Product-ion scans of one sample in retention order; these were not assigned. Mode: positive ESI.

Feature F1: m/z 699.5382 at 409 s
mass | 227.1994 | 307.2678 | 323.2591 | 679.5621 | 695.5820 | 696.0037 | 696.5344 | 696.5820 | 697.4772 | 697.5273 | 697.5724 | 699.5381
height | 2 | 1 | 1 | 1 | 1 | 1 | 1 | 2 | 1 | 1 | 2 | 100

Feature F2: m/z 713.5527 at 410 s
mass | 117.0890 | 173.1490 | 227.1984 | 281.2333 | 283.2601 | 298.1805 | 311.2982 | 543.3948 | 681.4353 | 709.6231 | 710.5298 | 710.5579 | 710.5977 | 711.4460 | 711.5499 | 711.6667 | 713.5530
height | 1 | 1 | 1 | 1 | 1 | 1 | 1 | 1 | 1 | 1 | 1 | 1 | 1 | 1 | 4 | 1 | 100

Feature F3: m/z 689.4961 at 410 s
mass | 81.0263 | 115.1089 | 117.0886 | 119.0840 | 173.1499 | 185.1269 | 214.1536 | 227.1575 | 227.2003 | 228.2020 | 231.1935 | 243.1748 | 255.1459 | 272.2029 | 359.2764 | 371.2455 | 403.2428 | 411.3627 | 429.2918 | 461.2870 | 462.2906 | 509.3727 | 543.3901 | 686.5688 | 687.3842 | 687.5097 | 687.5549 | 689.4963
height | 4 | 4 | 1 | 1 | 5 | 1 | 5 | 1 | 34 | 7 | 2 | 1 | 1 | 1 | 2 | 1 | 3 | 1 | 1 | 5 | 2 | 2 | 2 | 3 | 1 | 2 | 2 | 100

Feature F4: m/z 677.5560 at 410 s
mass | 89.0567 | 101.0918 | 115.0667 | 115.1089 | 117.0885 | 173.1506 | 175.1329 | 227.2000 | 228.2024 | 233.1789 | 337.1075 | 365.1359 | 675.4708
height | 4 | 3 | 2 | 8 | 13 | 7 | 5 | 100 | 14 | 3 | 7 | 6 | 5

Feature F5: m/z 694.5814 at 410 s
mass | 117.0873 | 199.1712 | 227.2001 | 228.2046 | 229.2009 | 677.5531 | 690.5032 | 691.5007 | 692.4991 | 692.5649 | 694.5808
height | 2 | 4 | 100 | 21 | 2 | 3 | 11 | 18 | 5 | 3 | 28

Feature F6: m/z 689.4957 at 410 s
mass | 85.0990 | 115.0730 | 115.1087 | 117.0870 | 173.1556 | 185.1353 | 214.1565 | 227.2007 | 228.2038 | 243.1776 | 263.1315 | 269.2498 | 272.1961 | 301.2147 | 309.2822 | 403.2426 | 461.2890 | 462.2962 | 685.5518 | 686.5469 | 687.4383 | 687.4890 | 687.5309 | 687.5704 | 689.4969
height | 1 | 1 | 1 | 1 | 3 | 1 | 2 | 12 | 2 | 1 | 1 | 1 | 1 | 1 | 1 | 1 | 1 | 1 | 1 | 2 | 1 | 1 | 1 | 1 | 100

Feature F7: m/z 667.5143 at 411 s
mass | 91.0504 | 92.0518 | 101.0932 | 115.0723 | 116.0747 | 117.0896 | 119.0815 | 131.0846 | 149.0944 | 159.1344 | 173.1204 | 175.1312 | 207.1348 | 208.1410 | 227.1992 | 228.2063 | 265.1805 | 269.2480 | 270.2508 | 283.1783 | 311.2849 | 379.2606 | 608.3931 | 650.5859 | 664.4638 | 664.5720 | 665.5317 | 667.5213
height | 98 | 6 | 4 | 35 | 6 | 9 | 9 | 16 | 4 | 7 | 6 | 11 | 12 | 3 | 42 | 8 | 11 | 100 | 12 | 3 | 3 | 3 | 4 | 3 | 6 | 15 | 20 | 8

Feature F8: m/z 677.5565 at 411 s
mass | 89.0551 | 101.0951 | 115.1067 | 117.0875 | 133.0818 | 137.1100 | 173.1515 | 175.1335 | 199.1680 | 227.2006 | 228.2025 | 229.2064 | 233.1753 | 257.2491 | 337.1048 | 363.2542 | 365.1392 | 366.1492 | 377.3211 | 391.2487 | 411.3682 | 509.3704 | 661.5628 | 674.5236 | 675.4702 | 675.5902 | 675.9628
height | 4 | 2 | 4 | 13 | 3 | 3 | 3 | 4 | 13 | 100 | 10 | 4 | 8 | 3 | 15 | 2 | 12 | 3 | 5 | 3 | 3 | 3 | 2 | 3 | 12 | 3 | 3

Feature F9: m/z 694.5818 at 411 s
mass | 117.0851 | 121.0990 | 133.0813 | 137.1326 | 161.1313 | 199.1686 | 227.2001 | 228.2049 | 359.2839 | 461.2834 | 690.5009 | 691.5026 | 692.5133 | 692.5875 | 694.5782
height | 2 | 2 | 4 | 3 | 2 | 10 | 100 | 19 | 2 | 2 | 29 | 66 | 12 | 2 | 27

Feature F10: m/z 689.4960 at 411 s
mass | 81.0275 | 91.0501 | 115.1108 | 173.1514 | 175.1328 | 227.2000 | 228.2055 | 272.1980 | 461.2898 | 462.2878 | 686.5109 | 686.5414 | 687.5668 | 689.4956
height | 1 | 1 | 1 | 1 | 1 | 6 | 1 | 1 | 3 | 1 | 1 | 1 | 1 | 100

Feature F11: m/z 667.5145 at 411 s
mass | 91.0504 | 92.0541 | 97.0610 | 101.0929 | 115.0376 | 115.0718 | 116.0803 | 117.0873 | 118.0903 | 119.0819 | 131.0827 | 132.0822 | 149.0931 | 159.1362 | 175.1279 | 191.1827 | 207.1369 | 208.1368 | 211.2049 | 227.1992 | 228.2044 | 265.1827 | 269.2490 | 270.2506 | 271.2533 | 664.4660 | 664.5721 | 665.5457
height | 100 | 11 | 4 | 9 | 5 | 43 | 4 | 17 | 5 | 8 | 9 | 4 | 8 | 6 | 8 | 2 | 9 | 4 | 3 | 44 | 13 | 11 | 77 | 17 | 5 | 4 | 14 | 11

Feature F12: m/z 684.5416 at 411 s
mass | 81.0250 | 91.0482 | 92.0496 | 115.0727 | 117.0888 | 119.0812 | 131.0824 | 173.1534 | 175.1327 | 207.1355 | 231.1973 | 233.1760 | 235.1741 | 243.1775 | 265.1793 | 269.2485 | 270.2504 | 369.2390 | 395.3618 | 403.2420 | 429.2738 | 461.2896 | 597.4279 | 680.5484 | 681.4591 | 681.5262 | 681.5567 | 684.5408
height | 9 | 32 | 10 | 17 | 10 | 7 | 17 | 12 | 8 | 21 | 7 | 9 | 6 | 7 | 14 | 60 | 13 | 6 | 8 | 12 | 7 | 40 | 6 | 10 | 9 | 24 | 19 | 100

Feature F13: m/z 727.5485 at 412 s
mass | 91.0504 | 115.0710 | 116.0759 | 117.0882 | 130.0877 | 131.0813 | 149.1956 | 175.1338 | 207.1443 | 208.1326 | 239.1868 | 265.1818 | 269.2144 | 269.2469 | 270.2508 | 275.1992 | 276.0058 | 327.1287 | 401.7796 | 461.3885 | 664.4624 | 667.5167 | 685.4348 | 723.5744 | 724.4318 | 724.5794 | 725.4835 | 725.5883
height | 89 | 27 | 11 | 14 | 9 | 26 | 11 | 18 | 31 | 9 | 9 | 51 | 15 | 100 | 37 | 11 | 10 | 10 | 9 | 14 | 14 | 9 | 9 | 16 | 9 | 40 | 17 | 65

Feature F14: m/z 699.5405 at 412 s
mass | 121.0972 | 150.0583 | 177.0930 | 192.0738 | 204.0993 | 224.1712 | 227.2108 | 255.2008 | 261.2173 | 280.2740 | 281.2531 | 299.0691 | 303.2279 | 307.2567 | 327.2187 | 332.2269 | 351.3152 | 411.3658 | 494.5058 | 582.4705 | 659.4092 | 673.9477 | 678.6261 | 696.5234 | 696.5919 | 697.4746 | 697.5568 | 699.5380
height | 2 | 2 | 2 | 2 | 4 | 2 | 2 | 3 | 2 | 3 | 3 | 2 | 2 | 5 | 2 | 2 | 2 | 2 | 2 | 2 | 2 | 3 | 2 | 3 | 3 | 4 | 12 | 100

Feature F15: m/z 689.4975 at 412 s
mass | 173.1507 | 214.1569 | 227.2007 | 270.2520 | 461.2867 | 462.2940 | 686.5172 | 689.4962
height | 1 | 1 | 5 | 1 | 3 | 1 | 1 | 100

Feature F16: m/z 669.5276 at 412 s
mass | 91.0498 | 92.0531 | 115.0738 | 116.0741 | 117.0893 | 119.0835 | 131.0783 | 149.0936 | 159.1352 | 175.1309 | 207.1386 | 227.2056 | 228.2067 | 233.1796 | 265.1836 | 269.2478 | 270.2533 | 323.2592 | 365.1357 | 665.5779 | 666.6329 | 667.5173 | 667.5485 | 669.5269
height | 16 | 1 | 5 | 1 | 2 | 2 | 1 | 1 | 1 | 1 | 3 | 1 | 1 | 1 | 2 | 18 | 3 | 1 | 1 | 1 | 1 | 1 | 1 | 100

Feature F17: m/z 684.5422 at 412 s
mass | 91.0492 | 115.0724 | 117.0902 | 131.0843 | 149.0941 | 151.1070 | 175.1353 | 181.1239 | 207.1373 | 215.1539 | 243.1748 | 265.1781 | 269.2474 | 270.2517 | 293.2123 | 297.2760 | 323.2260 | 325.2754 | 337.1006 | 366.1372 | 401.2288 | 461.2910 | 538.4908 | 661.4891 | 668.5027 | 681.5654 | 682.5137 | 684.5446
height | 37 | 35 | 21 | 12 | 10 | 7 | 10 | 6 | 8 | 11 | 13 | 11 | 50 | 6 | 7 | 7 | 7 | 6 | 7 | 7 | 30 | 33 | 7 | 7 | 6 | 26 | 7 | 100

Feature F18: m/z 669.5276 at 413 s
mass | 91.0503 | 92.0546 | 115.0718 | 117.0891 | 119.0828 | 131.0838 | 159.1402 | 173.1237 | 207.1337 | 208.1353 | 227.2033 | 233.1750 | 263.1833 | 269.2479 | 270.2532 | 323.2648 | 457.3506 | 469.3534 | 499.3556 | 666.5539 | 667.4969 | 667.5605 | 669.5279
height | 9 | 1 | 6 | 2 | 1 | 1 | 1 | 1 | 1 | 1 | 2 | 1 | 1 | 12 | 2 | 1 | 1 | 1 | 1 | 1 | 1 | 2 | 100

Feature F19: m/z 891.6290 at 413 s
mass | 99.0769 | 115.0711 | 117.0877 | 157.1050 | 157.1179 | 159.1349 | 175.1315 | 186.1228 | 215.1436 | 233.1780 | 244.1665 | 273.1873 | 302.2077 | 302.7124 | 331.2326 | 331.7322 | 447.2920 | 505.3368 | 563.3840 | 621.4163 | 679.4595 | 737.5031 | 795.5482 | 887.5983 | 888.1048 | 888.5994 | 889.1038 | 889.6513
height | 32 | 49 | 75 | 31 | 31 | 36 | 76 | 40 | 45 | 34 | 53 | 49 | 73 | 38 | 45 | 33 | 41 | 36 | 39 | 35 | 34 | 33 | 37 | 49 | 100 | 68 | 64 | 55

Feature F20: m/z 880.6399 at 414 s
mass | 87.0391 | 99.0773 | 101.0922 | 108.0822 | 115.0713 | 117.0880 | 137.1025 | 157.1214 | 159.1372 | 166.1262 | 173.1130 | 175.1309 | 176.1337 | 195.1478 | 204.1525 | 215.1642 | 229.1413 | 233.1750 | 234.1737 | 262.1985 | 271.1974 | 291.2150 | 320.2381 | 349.2533 | 367.2710 | 407.3007 | 425.3113 | 541.3967
height | 31 | 31 | 26 | 47 | 26 | 83 | 32 | 45 | 16 | 33 | 15 | 86 | 19 | 23 | 38 | 18 | 18 | 100 | 20 | 28 | 24 | 65 | 28 | 14 | 19 | 18 | 15 | 19

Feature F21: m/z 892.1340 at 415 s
mass | 99.0772 | 101.0912 | 115.0725 | 117.0879 | 157.1200 | 175.1308 | 186.1227 | 206.1407 | 215.1463 | 233.1736 | 244.1657 | 273.1884 | 302.2084 | 302.7093 | 331.2285 | 331.7331 | 389.2516 | 447.2966 | 505.3402 | 563.3756 | 621.4171 | 679.4626 | 737.4991 | 795.5417 | 853.5831 | 888.0999 | 888.5960 | 889.1019
height | 32 | 35 | 34 | 100 | 50 | 68 | 77 | 34 | 70 | 60 | 77 | 59 | 66 | 30 | 26 | 24 | 40 | 44 | 57 | 60 | 61 | 53 | 50 | 41 | 33 | 46 | 28 | 24

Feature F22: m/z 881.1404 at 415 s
mass | 87.0396 | 99.0772 | 101.0919 | 108.0833 | 115.0711 | 117.0880 | 137.1051 | 157.1202 | 166.1255 | 175.1328 | 176.1352 | 195.1481 | 200.1236 | 204.1539 | 233.1746 | 234.1784 | 262.1943 | 273.1910 | 291.2170 | 320.2379 | 320.7445 | 349.2595 | 367.2669 | 407.3027 | 465.3394 | 541.3990 | 542.3906 | 599.4347
height | 9 | 29 | 20 | 32 | 22 | 84 | 48 | 27 | 28 | 100 | 14 | 22 | 9 | 32 | 94 | 12 | 26 | 10 | 49 | 18 | 13 | 29 | 12 | 10 | 13 | 11 | 9 | 11

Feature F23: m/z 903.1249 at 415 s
mass | 87.0389 | 101.0923 | 157.1216 | 175.1311 | 186.1280 | 215.1426 | 233.1768 | 273.1848 | 291.2194 | 302.2047 | 371.2432 | 418.7976 | 505.3358 | 563.3765 | 679.4562 | 680.4598 | 737.5036 | 738.5065 | 795.5435 | 853.5909 | 892.6376 | 899.6535 | 899.9465 | 900.1464 | 900.6559 | 901.1513 | 901.6110 | 903.1219
height | 2 | 2 | 2 | 3 | 1 | 4 | 2 | 2 | 1 | 2 | 2 | 1 | 2 | 5 | 2 | 2 | 4 | 2 | 2 | 2 | 1 | 2 | 4 | 9 | 8 | 7 | 11 | 100

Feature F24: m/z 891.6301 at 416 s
mass | 87.0393 | 99.0767 | 101.0923 | 117.0878 | 157.1222 | 159.1376 | 175.1320 | 186.1232 | 215.1443 | 233.1744 | 235.1614 | 244.1665 | 273.1868 | 302.2092 | 302.7128 | 360.2510 | 389.2639 | 447.2993 | 505.3345 | 563.3760 | 621.4178 | 679.4678 | 737.4997 | 795.5440 | 853.5859 | 887.5922 | 888.1042 | 888.5964
height | 32 | 40 | 56 | 79 | 48 | 29 | 79 | 100 | 76 | 45 | 35 | 88 | 92 | 65 | 26 | 28 | 48 | 49 | 43 | 47 | 72 | 36 | 36 | 33 | 42 | 49 | 65 | 39

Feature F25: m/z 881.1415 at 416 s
mass | 87.0391 | 99.0784 | 101.0915 | 108.0835 | 115.0714 | 117.0879 | 137.1047 | 157.1209 | 166.1270 | 175.1318 | 176.1373 | 195.1468 | 204.1534 | 224.1712 | 233.1754 | 234.1794 | 262.1963 | 291.2180 | 291.7138 | 320.2372 | 349.2610 | 349.7663 | 367.2704 | 407.2972 | 425.3076 | 465.3464 | 483.3499 | 541.4006
height | 13 | 20 | 13 | 30 | 31 | 51 | 32 | 37 | 30 | 100 | 10 | 21 | 42 | 7 | 68 | 14 | 33 | 46 | 9 | 13 | 20 | 12 | 11 | 12 | 11 | 9 | 13 | 9

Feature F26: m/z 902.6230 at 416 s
mass | 99.0760 | 115.0718 | 159.1375 | 186.1238 | 215.1423 | 215.1708 | 233.1705 | 244.1669 | 389.2499 | 447.2875 | 505.3395 | 563.3683 | 621.4126 | 622.3922 | 677.4431 | 679.4515 | 737.5067 | 738.5219 | 795.5343 | 892.1277 | 898.7077 | 899.1567 | 899.6307 | 899.6961 | 899.9323 | 900.1407 | 900.6460 | 902.6208
height | 2 | 2 | 2 | 2 | 3 | 2 | 2 | 3 | 2 | 2 | 2 | 3 | 3 | 1 | 1 | 2 | 2 | 1 | 1 | 2 | 1 | 1 | 3 | 3 | 1 | 8 | 13 | 100

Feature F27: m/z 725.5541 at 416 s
mass | 107.0821 | 175.1300 | 227.2094 | 243.1797 | 250.1842 | 253.2195 | 254.2088 | 361.2364 | 409.3480 | 411.3598 | 412.3674 | 439.2052 | 495.2705 | 496.2749 | 499.3562 | 505.2894 | 551.3340 | 552.3376 | 607.3878 | 663.4523 | 664.4600 | 685.4454 | 716.5359 | 722.5377 | 722.5898 | 723.4691 | 723.5735 | 725.5533
height | 2 | 2 | 2 | 2 | 2 | 2 | 2 | 4 | 3 | 4 | 2 | 2 | 3 | 2 | 2 | 2 | 3 | 2 | 2 | 11 | 4 | 2 | 2 | 2 | 2 | 2 | 21 | 100

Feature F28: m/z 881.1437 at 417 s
mass | 87.0389 | 99.0762 | 101.0913 | 108.0819 | 115.0717 | 117.0879 | 118.0896 | 137.1037 | 157.1203 | 166.1268 | 173.1168 | 175.1314 | 176.1360 | 195.1495 | 204.1538 | 233.1743 | 234.1758 | 262.1969 | 291.2183 | 291.7166 | 292.2196 | 320.2476 | 349.2593 | 367.2653 | 407.3017 | 425.3138 | 541.3954 | 715.5212
height | 7 | 25 | 22 | 36 | 22 | 57 | 7 | 23 | 25 | 30 | 6 | 100 | 7 | 13 | 20 | 67 | 6 | 24 | 36 | 6 | 9 | 10 | 21 | 14 | 11 | 8 | 8 | 6

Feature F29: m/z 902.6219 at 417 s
mass | 99.0782 | 117.0881 | 175.1311 | 186.1219 | 215.1435 | 233.1740 | 244.1653 | 273.1901 | 302.2081 | 302.7066 | 322.2189 | 447.2968 | 505.3399 | 534.3851 | 563.3743 | 621.4213 | 679.4677 | 737.4971 | 738.5043 | 795.5469 | 853.5923 | 892.1400 | 898.6931 | 899.6732 | 899.7238 | 900.1469 | 900.6477 | 902.6201
height | 2 | 1 | 2 | 2 | 3 | 2 | 2 | 1 | 2 | 1 | 1 | 2 | 2 | 1 | 2 | 2 | 3 | 2 | 2 | 4 | 1 | 1 | 2 | 2 | 1 | 8 | 7 | 100

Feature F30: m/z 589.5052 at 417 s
mass | 87.0398 | 89.0574 | 99.0769 | 101.0923 | 108.0830 | 115.0727 | 117.0884 | 137.1053 | 157.1213 | 166.1243 | 175.1326 | 195.1501 | 199.1695 | 200.1743 | 224.1688 | 227.2007 | 228.2016 | 233.1750 | 291.2177 | 309.2260 | 367.2757 | 411.3695 | 483.3529 | 586.0496
height | 5 | 2 | 6 | 5 | 8 | 6 | 25 | 8 | 3 | 2 | 13 | 4 | 6 | 2 | 2 | 100 | 10 | 6 | 2 | 2 | 4 | 2 | 2 | 4

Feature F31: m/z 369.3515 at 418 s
mass | 81.0674 | 95.0818 | 97.0978 | 105.0655 | 107.0840 | 109.1002 | 111.1125 | 121.1002 | 123.1105 | 133.0968 | 135.1152 | 137.1301 | 147.1142 | 149.1312 | 161.1318 | 175.1452 | 189.1662 | 203.1777 | 215.1810 | 219.2111 | 243.2077 | 244.2153 | 247.2436 | 259.2409 | 273.2579 | 287.2700 | 324.3239 | 369.3544
height | 5 | 9 | 4 | 4 | 4 | 10 | 8 | 4 | 5 | 6 | 8 | 4 | 21 | 6 | 19 | 5 | 9 | 7 | 8 | 4 | 15 | 5 | 4 | 8 | 8 | 5 | 20 | 100

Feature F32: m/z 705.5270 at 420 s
mass | 87.0405 | 115.1100 | 117.0873 | 133.0967 | 135.0977 | 167.0660 | 173.1522 | 174.1550 | 175.1312 | 203.1638 | 215.1622 | 227.1578 | 227.2004 | 231.1952 | 233.1740 | 241.2164 | 243.1505 | 255.2322 | 273.2057 | 307.2660 | 365.1388 | 366.1400 | 368.2640 | 412.3915 | 593.3876 | 703.4897 | 703.5170 | 705.5240
height | 11 | 32 | 65 | 17 | 12 | 14 | 100 | 11 | 61 | 22 | 16 | 13 | 63 | 16 | 38 | 13 | 14 | 24 | 19 | 12 | 100 | 27 | 12 | 16 | 17 | 25 | 28 | 35

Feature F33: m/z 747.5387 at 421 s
mass | 108.0815 | 115.0743 | 116.0751 | 117.0867 | 137.1031 | 137.1286 | 157.1179 | 166.1263 | 175.1316 | 185.1126 | 195.1498 | 195.8033 | 215.1524 | 227.2019 | 233.1752 | 234.1829 | 241.2241 | 255.2332 | 273.1832 | 291.2194 | 411.3678 | 519.3240 | 520.3270 | 521.3343 | 743.5475 | 744.5857 | 745.5644 | 747.5366
height | 2 | 1 | 2 | 8 | 3 | 2 | 3 | 6 | 5 | 2 | 2 | 1 | 3 | 3 | 3 | 2 | 2 | 2 | 2 | 2 | 1 | 2 | 2 | 2 | 2 | 3 | 2 | 100

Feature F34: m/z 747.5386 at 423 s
mass | 87.0392 | 91.0516 | 99.0772 | 101.0910 | 108.0824 | 115.0736 | 117.0889 | 137.1080 | 157.1201 | 173.1469 | 175.1337 | 195.1485 | 207.1407 | 215.1595 | 224.1698 | 227.2038 | 233.1830 | 255.2303 | 265.1812 | 325.2706 | 418.2964 | 509.3523 | 519.3307 | 561.3789 | 743.6039 | 744.5590 | 744.5927 | 747.5361
height | 2 | 2 | 2 | 1 | 3 | 1 | 5 | 2 | 2 | 2 | 2 | 2 | 1 | 2 | 3 | 5 | 2 | 4 | 1 | 1 | 1 | 1 | 5 | 1 | 2 | 2 | 3 | 100

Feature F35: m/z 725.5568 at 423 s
mass | 91.0500 | 92.0529 | 115.0721 | 116.0751 | 117.0892 | 119.0848 | 131.0819 | 149.0951 | 158.1004 | 159.1328 | 207.1357 | 227.1973 | 265.1816 | 266.1859 | 269.2462 | 270.2487 | 411.3634 | 495.2628 | 551.3203 | 607.4022 | 663.4600 | 664.4486 | 665.4550 | 685.4443 | 721.5408 | 722.5098 | 722.6095 | 723.5752
height | 100 | 16 | 61 | 11 | 17 | 17 | 17 | 9 | 8 | 15 | 9 | 13 | 22 | 19 | 68 | 25 | 25 | 15 | 12 | 10 | 31 | 28 | 8 | 10 | 12 | 8 | 27 | 56

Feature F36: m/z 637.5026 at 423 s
mass | 88.0802 | 124.0868 | 133.0837 | 137.1047 | 139.0704 | 159.0965 | 173.1531 | 187.0178 | 197.0687 | 199.1304 | 227.2025 | 232.2124 | 239.1772 | 240.1629 | 247.2442 | 254.2197 | 260.2408 | 279.2348 | 311.1792 | 320.1644 | 326.1990 | 338.0980 | 383.3415 | 423.3590 | 424.3687 | 634.9686 | 635.5282 | 637.5017
height | 1 | 2 | 2 | 2 | 2 | 1 | 2 | 1 | 1 | 1 | 2 | 1 | 1 | 2 | 2 | 2 | 2 | 2 | 1 | 1 | 1 | 1 | 1 | 3 | 2 | 1 | 5 | 100

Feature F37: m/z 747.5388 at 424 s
mass | 87.0396 | 91.0503 | 99.0799 | 101.0912 | 117.0860 | 118.0887 | 137.1058 | 149.0584 | 166.1267 | 175.1279 | 215.1531 | 227.2027 | 233.1715 | 253.1842 | 255.2302 | 265.1648 | 271.2111 | 424.3654 | 447.2903 | 488.3071 | 505.3351 | 519.3315 | 563.3770 | 679.4551 | 743.5978 | 744.5650 | 744.6127 | 747.5361
height | 2 | 3 | 3 | 4 | 7 | 4 | 6 | 3 | 5 | 3 | 3 | 6 | 7 | 2 | 5 | 2 | 3 | 2 | 3 | 3 | 3 | 3 | 4 | 3 | 4 | 3 | 7 | 100

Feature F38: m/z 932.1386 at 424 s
mass | 117.0917 | 120.1217 | 161.0660 | 175.1308 | 186.1224 | 206.1446 | 233.1860 | 241.0891 | 282.2010 | 359.0299 | 371.0972 | 374.2576 | 389.2604 | 404.2474 | 447.2993 | 506.4466 | 548.4303 | 737.4979 | 925.1976 | 928.1573 | 928.6525 | 929.1714 | 929.6630 | 929.7405 | 930.1652 | 930.4473 | 930.6382 | 932.1385
height | 10 | 8 | 6 | 14 | 7 | 8 | 6 | 6 | 6 | 8 | 8 | 8 | 6 | 6 | 8 | 7 | 8 | 7 | 6 | 11 | 11 | 12 | 31 | 10 | 19 | 11 | 69 | 100

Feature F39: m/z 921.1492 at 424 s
mass | 87.0410 | 99.0774 | 101.0916 | 117.0894 | 159.1369 | 175.1332 | 186.1212 | 233.1731 | 244.1709 | 273.1832 | 291.2186 | 302.2085 | 331.2318 | 389.2623 | 445.2716 | 505.3340 | 563.3681 | 621.4236 | 679.4708 | 737.4940 | 795.5300 | 853.5995 | 916.6277 | 917.1254 | 917.6297 | 917.6786 | 918.1282 | 918.6943
height | 20 | 58 | 24 | 50 | 35 | 74 | 26 | 29 | 24 | 26 | 20 | 26 | 33 | 28 | 25 | 43 | 22 | 33 | 23 | 20 | 25 | 32 | 32 | 58 | 100 | 76 | 24 | 100

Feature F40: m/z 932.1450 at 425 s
mass | 147.0461 | 221.1232 | 233.1747 | 258.0458 | 273.1949 | 285.0249 | 360.2559 | 389.2467 | 395.2752 | 445.8109 | 475.2821 | 563.3668 | 568.2874 | 621.3737 | 679.4520 | 795.5602 | 853.5915 | 911.6299 | 921.1641 | 927.9343 | 928.1345 | 928.6667 | 929.1589 | 929.6613 | 930.1681 | 930.3219 | 930.6347 | 932.1463
height | 4 | 4 | 4 | 3 | 4 | 4 | 4 | 4 | 3 | 4 | 3 | 5 | 3 | 3 | 7 | 7 | 4 | 4 | 3 | 3 | 4 | 6 | 12 | 14 | 12 | 4 | 40 | 100

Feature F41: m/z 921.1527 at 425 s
mass | 99.0760 | 101.0930 | 115.0721 | 117.0860 | 175.1311 | 186.1241 | 215.1452 | 233.1774 | 235.1608 | 244.1641 | 273.1873 | 302.2084 | 360.2477 | 447.3020 | 505.3328 | 506.3422 | 563.3499 | 619.4035 | 679.4665 | 795.5486 | 853.5763 | 916.6268 | 917.1177 | 917.6273 | 917.6865 | 918.1243 | 918.6220 | 918.6858
height | 27 | 24 | 21 | 52 | 29 | 26 | 21 | 30 | 20 | 22 | 42 | 26 | 21 | 26 | 18 | 19 | 19 | 18 | 29 | 27 | 18 | 17 | 63 | 45 | 100 | 18 | 31 | 58

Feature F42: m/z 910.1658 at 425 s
mass | 99.0817 | 101.0926 | 108.0815 | 115.0714 | 117.0889 | 137.1067 | 157.1191 | 166.1261 | 175.1308 | 176.1361 | 195.1469 | 200.1205 | 204.1529 | 233.1777 | 255.2300 | 262.1942 | 271.2154 | 289.1803 | 291.2153 | 291.7184 | 316.7077 | 320.2393 | 349.2576 | 367.2810 | 407.3015 | 425.2808 | 425.3191 | 894.6281
height | 15 | 30 | 21 | 30 | 100 | 27 | 24 | 28 | 61 | 14 | 44 | 14 | 19 | 60 | 38 | 52 | 17 | 13 | 43 | 26 | 20 | 27 | 21 | 26 | 20 | 13 | 21 | 12

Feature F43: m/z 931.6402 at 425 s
mass | 99.0752 | 101.0904 | 117.0931 | 163.1003 | 175.1330 | 186.1249 | 215.1445 | 233.1742 | 284.7154 | 386.2762 | 505.3438 | 619.3967 | 645.9032 | 679.4574 | 735.4797 | 737.5017 | 853.5621 | 853.6045 | 927.6668 | 928.1398 | 928.1721 | 928.6630 | 929.1597 | 929.5376 | 929.6030 | 929.6793 | 930.1260 | 931.6443
height | 2 | 2 | 2 | 2 | 2 | 6 | 3 | 2 | 2 | 2 | 3 | 2 | 2 | 2 | 3 | 2 | 2 | 3 | 3 | 3 | 5 | 3 | 8 | 2 | 3 | 9 | 3 | 100

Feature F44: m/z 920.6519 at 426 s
mass | 99.0760 | 101.0935 | 115.0720 | 117.0893 | 157.1214 | 175.1324 | 186.1262 | 215.1469 | 233.1751 | 244.1685 | 273.1853 | 302.2066 | 331.2286 | 331.7314 | 389.2553 | 447.2968 | 563.3821 | 621.4214 | 679.4647 | 737.5097 | 795.5391 | 911.6295 | 916.6264 | 917.1249 | 917.6276 | 917.6879 | 918.1247 | 918.6889
height | 48 | 38 | 26 | 56 | 24 | 62 | 32 | 54 | 40 | 66 | 43 | 61 | 31 | 31 | 25 | 41 | 32 | 45 | 34 | 27 | 29 | 27 | 89 | 100 | 55 | 90 | 32 | 50

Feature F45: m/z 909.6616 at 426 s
mass | 87.0414 | 99.0765 | 101.0900 | 108.0825 | 115.0730 | 117.0883 | 137.1048 | 157.1218 | 166.1259 | 175.1315 | 176.1337 | 200.1243 | 204.1582 | 215.1667 | 224.1702 | 233.1758 | 255.2335 | 256.2323 | 262.1996 | 291.2160 | 320.2418 | 349.2613 | 367.2732 | 407.3021 | 425.3182 | 447.2927 | 541.3934 | 905.6798
height | 11 | 19 | 25 | 17 | 44 | 86 | 30 | 29 | 24 | 100 | 13 | 17 | 16 | 13 | 9 | 82 | 12 | 9 | 21 | 35 | 9 | 23 | 12 | 9 | 10 | 11 | 10 | 31

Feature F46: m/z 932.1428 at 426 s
mass | 87.0407 | 115.0734 | 147.0473 | 186.1334 | 233.1718 | 244.1660 | 252.1797 | 273.1877 | 279.2480 | 331.2501 | 505.3364 | 563.3784 | 621.4194 | 679.4555 | 737.4867 | 738.5087 | 795.5427 | 853.5881 | 911.6199 | 921.1531 | 927.7158 | 928.1179 | 929.1593 | 929.6657 | 930.1747 | 930.5190 | 930.6288 | 932.1447
height | 3 | 3 | 2 | 2 | 5 | 2 | 2 | 7 | 2 | 3 | 6 | 3 | 7 | 4 | 3 | 3 | 5 | 3 | 5 | 2 | 2 | 3 | 10 | 13 | 12 | 3 | 25 | 100

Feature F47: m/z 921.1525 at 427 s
mass | 99.0768 | 101.0910 | 115.0727 | 117.0891 | 157.1213 | 175.1336 | 186.1238 | 215.1453 | 233.1747 | 244.1639 | 273.1868 | 291.2178 | 302.2092 | 331.2294 | 360.2508 | 389.2610 | 447.2986 | 505.3325 | 563.3784 | 621.4194 | 679.4611 | 737.5026 | 911.6204 | 916.6240 | 917.1132 | 917.6318 | 917.6893 | 918.6956
height | 32 | 34 | 52 | 64 | 42 | 42 | 58 | 58 | 61 | 100 | 61 | 35 | 67 | 69 | 34 | 38 | 53 | 45 | 33 | 53 | 64 | 67 | 37 | 46 | 72 | 42 | 66 | 54

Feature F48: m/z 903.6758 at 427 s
mass | 99.0786 | 117.0876 | 159.1304 | 166.1276 | 175.1319 | 224.1726 | 227.2050 | 233.1729 | 255.2317 | 256.2360 | 291.2253 | 300.2268 | 316.2023 | 359.1998 | 360.2445 | 387.3062 | 412.3681 | 591.3691 | 621.4190 | 649.4139 | 796.5388 | 899.6064 | 899.7249 | 899.9584 | 900.6381 | 900.7239 | 901.7184 | 903.6736
height | 5 | 7 | 2 | 2 | 4 | 2 | 2 | 3 | 4 | 3 | 3 | 2 | 2 | 2 | 2 | 2 | 2 | 2 | 2 | 2 | 3 | 3 | 6 | 3 | 3 | 2 | 2 | 100

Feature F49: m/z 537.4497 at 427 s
mass | 133.0775 | 137.0556 | 147.0463 | 158.9760 | 169.1233 | 189.1015 | 196.1277 | 196.1735 | 218.0067 | 223.0644 | 243.1402 | 254.2123 | 254.2446 | 277.0926 | 282.2794 | 284.2881 | 296.1562 | 300.2965 | 389.2527 | 411.3913 | 426.7984 | 489.8203 | 491.9571 | 517.5436 | 518.4690 | 534.4859 | 535.5062 | 537.4498
height | 2 | 1 | 1 | 1 | 1 | 1 | 1 | 1 | 1 | 1 | 1 | 1 | 2 | 2 | 5 | 1 | 2 | 1 | 2 | 2 | 2 | 2 | 1 | 1 | 2 | 3 | 2 | 100

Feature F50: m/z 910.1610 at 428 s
mass | 87.0380 | 99.0762 | 101.0917 | 108.0832 | 115.0712 | 117.0876 | 118.0936 | 137.1055 | 157.1190 | 159.1347 | 166.1261 | 175.1319 | 195.1489 | 204.1531 | 224.1685 | 229.1383 | 231.1564 | 233.1748 | 262.1949 | 291.2158 | 320.2371 | 349.2575 | 367.2747 | 407.2990 | 465.3381 | 541.3984 | 905.6802 | 906.6834
height | 13 | 22 | 42 | 47 | 55 | 90 | 14 | 23 | 28 | 14 | 23 | 100 | 16 | 33 | 27 | 15 | 16 | 97 | 44 | 46 | 24 | 36 | 13 | 14 | 15 | 25 | 14 | 20

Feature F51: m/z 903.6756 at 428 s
mass | 87.0381 | 99.0774 | 115.0716 | 117.0901 | 157.1210 | 166.1295 | 175.1335 | 176.1358 | 200.1193 | 206.1378 | 229.1451 | 233.1762 | 235.1609 | 244.1669 | 255.2313 | 256.2392 | 349.2570 | 505.3327 | 591.3812 | 899.6543 | 899.7159 | 899.9581 | 900.2885 | 900.6203 | 900.6823 | 900.7300 | 901.6590 | 903.6713
height | 6 | 3 | 5 | 6 | 4 | 3 | 6 | 3 | 3 | 3 | 2 | 3 | 3 | 2 | 4 | 2 | 2 | 3 | 2 | 4 | 7 | 4 | 5 | 2 | 3 | 4 | 5 | 100

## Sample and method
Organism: Homo sapiens
Acquired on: maXis
Sample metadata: material: skin; clinical group: healthy
Title: DrugMetabolism
